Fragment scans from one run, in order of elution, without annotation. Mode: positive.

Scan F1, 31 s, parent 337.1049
120.0790/7 | 129.0760/6 | 131.0049/9 | 138.0555/7 | 140.0677/4
149.0168/5 | 151.0091/6 | 161.0223/7 | 166.0870/5 | 169.0192/5
187.0256/5 | 202.0201/12 | 205.0124/6 | 221.0165/7 | 236.0218/6
251.9204/6 | 262.9720/7 | 263.0033/14 | 286.0251/5 | 308.9004/5
318.1126/11 | 337.1025/100

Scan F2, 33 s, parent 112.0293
75.0114/7 | 76.9998/9 | 84.0161/12 | 84.0786/5 | 88.9522/7
90.9437/7 | 93.0207/90 | 93.0725/8 | 99.0204/42 | 102.0287/13
106.0256/9 | 109.0175/7 | 112.0286/100

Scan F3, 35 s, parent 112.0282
75.0095/19 | 84.0163/10 | 93.0215/100 | 95.0605/4 | 97.0219/6
99.0215/37 | 102.0270/19 | 103.0251/6 | 112.0292/35

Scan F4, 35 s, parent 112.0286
75.0112/15 | 75.0447/8 | 84.0155/28 | 90.0145/8 | 93.0200/100
97.0251/6 | 99.0208/35 | 103.0222/8 | 104.9849/5 | 112.0272/76

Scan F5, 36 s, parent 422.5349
100.9911/47 | 131.0001/100 | 149.0101/94 | 150.0046/61 | 156.9977/45
213.0556/47 | 215.0030/61 | 225.9307/86 | 230.0280/59 | 242.0458/63
255.8466/67 | 268.9261/82 | 279.0334/49 | 296.0773/49 | 296.1015/55
309.0020/47 | 311.1984/57 | 361.0540/71 | 376.4124/47 | 376.6897/57
377.0115/98 | 397.0153/51

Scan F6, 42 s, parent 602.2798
75.0450/13 | 129.0519/6 | 144.0999/10 | 145.0482/7 | 210.1126/7
212.1232/9 | 230.1377/36 | 248.1495/12 | 258.1351/36 | 276.1443/98
277.1483/13 | 281.0442/6 | 438.1326/5 | 438.1996/59 | 439.2172/8
441.4125/5 | 485.1052/6 | 584.1905/6 | 584.2578/100 | 584.4307/8
585.2609/45 | 586.2720/11

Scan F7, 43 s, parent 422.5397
112.9906/16 | 131.0005/24 | 134.9957/16 | 138.0575/16 | 140.0663/21
149.0105/31 | 165.9958/19 | 167.0199/30 | 169.0166/20 | 169.1145/18
173.0945/19 | 185.0344/24 | 257.9362/16 | 263.9177/19 | 297.0386/16
328.1588/27 | 330.3309/28 | 333.9139/17 | 360.9934/16 | 377.0166/100
386.0209/30 | 420.2205/17

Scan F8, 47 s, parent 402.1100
131.0061/8 | 149.0131/5 | 246.0036/5 | 246.9835/5 | 267.0907/4
272.0483/18 | 310.0644/12 | 319.0677/7 | 328.0744/100 | 329.0744/9
330.0688/9 | 346.0891/11 | 351.0830/5

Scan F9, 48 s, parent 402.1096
131.0041/11 | 149.0088/5 | 224.0362/5 | 245.9974/4 | 246.9770/4
272.0486/7 | 310.0628/12 | 328.0731/100 | 329.0719/9 | 330.0677/7
346.0822/21 | 402.1105/24

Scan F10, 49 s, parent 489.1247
83.0831/12 | 131.0030/20 | 237.0210/10 | 237.0458/10 | 245.9936/28
246.9802/13 | 264.0130/9 | 272.0460/33 | 290.0535/16 | 310.0539/21
328.0717/100 | 328.2927/11 | 329.0732/29 | 330.0657/24 | 345.0676/10
346.0858/32 | 351.0117/9 | 371.1968/14 | 397.4561/9 | 406.9802/9
418.1002/10 | 433.1025/23

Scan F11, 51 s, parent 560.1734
83.0839/6 | 119.9691/5 | 122.0941/36 | 123.0956/6 | 202.0514/100
203.0546/14 | 204.0486/10 | 220.0612/36 | 301.1542/5 | 346.0659/4
351.0187/6 | 381.1123/29 | 382.1183/5 | 398.0945/5 | 429.9913/4

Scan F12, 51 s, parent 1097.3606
197.0950/14 | 202.0200/4 | 202.0514/100 | 203.0536/8 | 220.0621/26
301.1576/6 | 376.1490/5 | 381.1128/93 | 382.1159/9 | 383.1102/7
387.1135/4 | 560.1741/64 | 561.1830/21 | 562.1746/10 | 646.6949/7
739.2393/20 | 740.2318/9 | 741.2170/5

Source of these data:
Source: Homo sapiens
Instrument: impact
This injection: extract: ethanol-water (9:1); clinical group: healthy; time: day 18; method: C18 reverse phase, ESI positive, Maxis Impact HD; material: feces
Project: Malawi Legume Study
Repository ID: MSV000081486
